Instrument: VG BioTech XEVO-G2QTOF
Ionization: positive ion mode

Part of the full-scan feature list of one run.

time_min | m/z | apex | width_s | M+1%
3.62 | 140.107 | 2.2e2 | 4 | -
3.62 | 141.961 | 1.7e2 | 2 | -
3.62 | 173.129 | 1.7e2 | 9 | -
3.62 | 179.036 | 1.3e2 | 4 | -
3.63 | 111.019 | 3.1e2 | 8 | -
3.63 | 227.127 | 1.4e2 | 4 | -
3.63 | 287.051 | 1.2e2 | 3 | -
3.64 | 169.980 | 2.5e2 | 11 | -
3.64 | 225.153 | 2.3e2 | 5 | -
3.64 | 191.148 | 1.9e2 | 4 | -
3.64 | 209.150 | 1.3e2 | 4 | -
3.65 | 666.202 | 2.5e2 | 6 | -
3.65 | 186.960 | 2.1e2 | 3 | -
3.65 | 484.202 | 1.7e2 | 7 | -
3.65 | 199.132 | 1.6e2 | 4 | -
3.65 | 368.176 | 1.4e2 | 5 | -
3.65 | 353.085 | 1.3e2 | 4 | -
3.65 | 493.585 | 4.4e2 | 3 | -
3.65 | 709.192 | 2.1e2 | 4 | -
3.66 | 534.196 | 1.6e2 | 5 | -
3.66 | 223.132 | 1.3e2 | 5 | -
3.66 | 353.091 | 1.2e2 | 14 | -
3.67 | 648.205 | 2.5e2 | 4 | -
3.67 | 393.090 | 1.8e2 | 6 | -
3.67 | 622.276 | 1.8e2 | 2 | -
3.67 | 835.283 | 1.7e2 | 2 | -
3.67 | 129.054 | 1.2e2 | 8 | -
3.67 | 373.068 | 4.0e2 | 4 | -
3.67 | 393.078 | 3.5e2 | 7 | -
3.67 | 648.218 | 2.3e2 | 5 | -
3.67 | 586.239 | 1.3e2 | 6 | -
3.68 | 186.956 | 3.5e2 | 9 | -
3.68 | 443.301 | 3.3e2 | 4 | -
3.68 | 183.138 | 2.0e2 | 8 | -
3.68 | 624.288 | 1.6e2 | 9 | -
3.68 | 648.193 | 1.6e2 | 4 | -
3.68 | 155.107 | 1.3e2 | 14 | -
3.68 | 407.072 | 2.8e2 | 4 | -
3.68 | 936.252 | 2.0e2 | 6 | -
3.68 | 148.061 | 1.4e2 | 10 | -
3.71 | 189.128 | 4.0e2 | 4 | -
3.71 | 158.002 | 3.5e2 | 6 | -
3.71 | 434.197 | 3.0e2 | 5 | -
3.71 | 113.965 | 1.8e2 | 7 | -
3.71 | 515.108 | 1.3e2 | 4 | -
3.71 | 435.211 | 1.2e2 | 6 | -
3.72 | 219.150 | 2.9e2 | 2 | -
3.72 | 664.210 | 2.7e2 | 9 | -
3.72 | 111.022 | 1.7e2 | 5 | -
3.72 | 816.257 | 1.5e2 | 5 | -
3.72 | 666.229 | 1.4e2 | 2 | -
3.73 | 387.205 | 2.8e2 | 5 | -
3.73 | 519.192 | 1.8e2 | 2 | -
3.74 | 527.612 | 1.5e2 | 3 | -
3.75 | 465.104 | 4.7e2 | 8 | -
3.75 | 128.950 | 2.4e2 | 14 | -
3.75 | 171.020 | 1.9e2 | 3 | -
3.75 | 613.177 | 1.3e2 | 4 | -
3.76 | 365.133 | 4.6e2 | 8 | -
3.76 | 189.125 | 3.2e2 | 7 | -
3.78 | 225.145 | 2.3e2 | 8 | -
3.78 | 147.115 | 2.1e2 | 7 | -
3.78 | 144.082 | 1.9e2 | 3 | -
3.78 | 549.251 | 1.7e2 | 4 | -
3.78 | 503.079 | 1.2e2 | 6 | -
3.79 | 199.985 | 1.8e2 | 6 | -
3.79 | 435.145 | 1.7e2 | 6 | -
3.80 | 97.028 | 1.3e2 | 4 | -
3.82 | 164.045 | 2.8e2 | 7 | -
3.82 | 135.117 | 1.9e2 | 7 | -
3.82 | 102.011 | 1.4e2 | 16 | -
3.85 | 533.256 | 4.7e2 | 3 | -
3.85 | 630.206 | 4.3e2 | 4 | -
3.85 | 425.163 | 3.9e2 | 11 | -
3.85 | 209.145 | 2.5e2 | 5 | -
3.85 | 631.190 | 1.4e2 | 7 | -
3.86 | 182.982 | 2.1e2 | 6 | -
3.86 | 484.198 | 2.0e2 | 8 | -
3.86 | 645.182 | 1.9e2 | 8 | -
3.86 | 153.127 | 1.4e2 | 6 | -
3.86 | 208.135 | 1.3e2 | 7 | -
3.86 | 157.997 | 1.3e2 | 7 | -
3.87 | 130.965 | 3.9e2 | 7 | -
3.87 | 533.199 | 2.7e2 | 2 | -
3.87 | 889.246 | 1.9e2 | 7 | -
3.87 | 141.957 | 1.3e2 | 10 | -
3.88 | 651.207 | 4.8e2 | 6 | -
3.88 | 325.073 | 2.6e2 | 7 | -
3.88 | 1034.387 | 2.6e2 | 5 | -
3.88 | 572.284 | 2.4e2 | 7 | -
3.88 | 182.987 | 2.3e2 | 29 | -
3.88 | 183.104 | 2.1e2 | 1 | -
3.88 | 227.113 | 1.5e2 | 6 | -
3.88 | 89.504 | 1.4e2 | 3 | -
3.88 | 630.221 | 1.2e2 | 3 | -
3.88 | 425.152 | 4.8e2 | 7 | -
3.88 | 1034.421 | 4.3e2 | 4 | 75
3.88 | 515.126 | 2.1e2 | 4 | -
3.88 | 630.193 | 2.1e2 | 5 | -
3.88 | 1036.395 | 2.0e2 | 2 | -
